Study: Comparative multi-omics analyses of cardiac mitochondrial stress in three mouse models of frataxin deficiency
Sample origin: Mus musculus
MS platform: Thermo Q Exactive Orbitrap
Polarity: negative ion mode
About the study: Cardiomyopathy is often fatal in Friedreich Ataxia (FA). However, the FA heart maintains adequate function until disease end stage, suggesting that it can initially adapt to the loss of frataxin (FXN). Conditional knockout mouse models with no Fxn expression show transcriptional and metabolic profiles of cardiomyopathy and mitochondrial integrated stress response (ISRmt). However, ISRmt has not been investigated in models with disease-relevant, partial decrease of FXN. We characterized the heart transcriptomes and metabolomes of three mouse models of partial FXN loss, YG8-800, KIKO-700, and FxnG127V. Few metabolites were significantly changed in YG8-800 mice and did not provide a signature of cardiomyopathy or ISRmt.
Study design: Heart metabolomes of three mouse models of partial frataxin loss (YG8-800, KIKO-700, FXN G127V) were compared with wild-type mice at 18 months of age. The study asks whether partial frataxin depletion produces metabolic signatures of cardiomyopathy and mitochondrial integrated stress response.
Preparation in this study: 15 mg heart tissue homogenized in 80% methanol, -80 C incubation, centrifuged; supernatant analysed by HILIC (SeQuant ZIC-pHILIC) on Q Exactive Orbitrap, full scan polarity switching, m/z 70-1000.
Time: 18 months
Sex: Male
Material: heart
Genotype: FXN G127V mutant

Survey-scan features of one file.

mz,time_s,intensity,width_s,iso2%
427.053,266,1.3e4,21,-
174.019,266,1.1e4,21,-
173.057,266,1.0e4,23,-
195.933,268,1.8e4,81,-
158.871,268,1.7e4,17,-
395.089,268,1.4e4,9,-
239.067,268,1.1e4,7,-
122.072,269,4.6e4,107,-
127.897,269,3.0e4,20,-
203.046,269,1.4e4,12,-
174.077,269,1.3e4,23,-
146.908,270,4.1e4,20,-
109.001,270,3.9e4,60,-
205.867,270,1.9e4,11,-
127.034,270,1.6e4,132,-
125.900,272,6.6e4,17,-
167.837,272,2.7e4,33,-
214.833,272,2.3e4,16,-
212.835,272,2.0e4,11,-
171.831,272,1.6e4,16,-
199.072,272,1.5e4,57,-
103.957,272,1.4e4,15,-
238.927,272,1.2e4,11,-
204.030,273,1.1e5,25,-
223.798,273,2.4e4,19,-
148.906,273,2.1e4,15,-
203.869,273,1.6e4,11,-
225.796,273,1.3e4,9,-
147.946,274,4.7e4,19,-
160.040,274,3.6e4,33,-
221.800,274,1.7e4,13,-
166.993,274,1.7e4,138,-
198.041,274,1.6e4,72,-
122.036,274,1.0e4,11,-
132.057,276,1.1e4,32,-
135.003,276,1.1e4,12,-
130.060,276,1.1e4,11,-
169.834,277,2.5e4,24,-
132.868,277,2.2e4,29,-
168.999,277,1.6e4,15,-
160.868,277,1.3e4,15,-
163.061,278,1.4e4,20,-
207.030,278,1.3e4,16,-
160.999,278,1.2e4,26,-
263.044,280,9.4e4,19,-
137.967,280,1.1e4,7,-
467.301,281,5.1e4,60,-
107.956,281,1.3e4,50,-
443.257,281,1.1e4,15,-
138.067,281,1.0e4,13,-
227.067,282,9.4e4,17,-
287.088,282,4.7e4,17,-
290.063,282,4.5e4,19,-
193.050,282,1.2e4,8,-
205.072,282,1.2e4,38,-
195.030,282,1.1e4,9,-
265.041,284,3.6e4,16,-
150.004,284,1.8e4,60,-
198.077,284,1.5e4,41,-
427.053,284,1.3e4,23,-
191.021,284,1.3e4,19,-
183.066,285,2.9e4,23,-
174.829,286,1.6e4,61,-
122.036,286,1.1e4,12,-
193.023,286,1.1e4,9,-
107.008,286,9.9e3,8,-
125.900,288,3.3e4,22,-
277.144,288,1.4e4,90,-
131.967,288,1.3e4,45,-
151.008,288,1.2e4,11,-
195.997,288,1.1e4,7,-
198.054,289,5.7e4,17,-
222.098,289,4.3e4,19,-
112.017,289,1.1e4,9,-
200.051,290,1.8e4,17,-
170.833,291,6.6e4,81,-
112.048,291,1.6e4,7,-
246.057,291,1.5e4,13,-
148.970,291,1.2e4,15,-
147.066,291,1.2e4,13,-
137.967,291,1.1e4,7,-
112.012,291,9.7e3,9,-
173.118,293,1.2e4,34,-
202.029,293,1.2e4,17,-
131.054,293,1.2e4,19,-
119.039,294,1.5e4,36,-
138.028,294,1.2e4,15,-
192.066,295,7.2e4,24,-
159.041,295,1.3e4,9,-
145.025,295,1.0e4,12,-
109.009,297,1.6e4,69,-
125.044,297,1.3e4,21,-
149.988,298,7.4e4,71,-
109.001,298,3.6e4,41,-
151.021,298,1.4e4,36,-
125.061,298,1.2e4,32,-
291.063,299,6.0e4,20,-
168.836,299,4.4e4,106,-
172.830,299,3.1e4,82,-
151.008,299,1.5e4,18,-
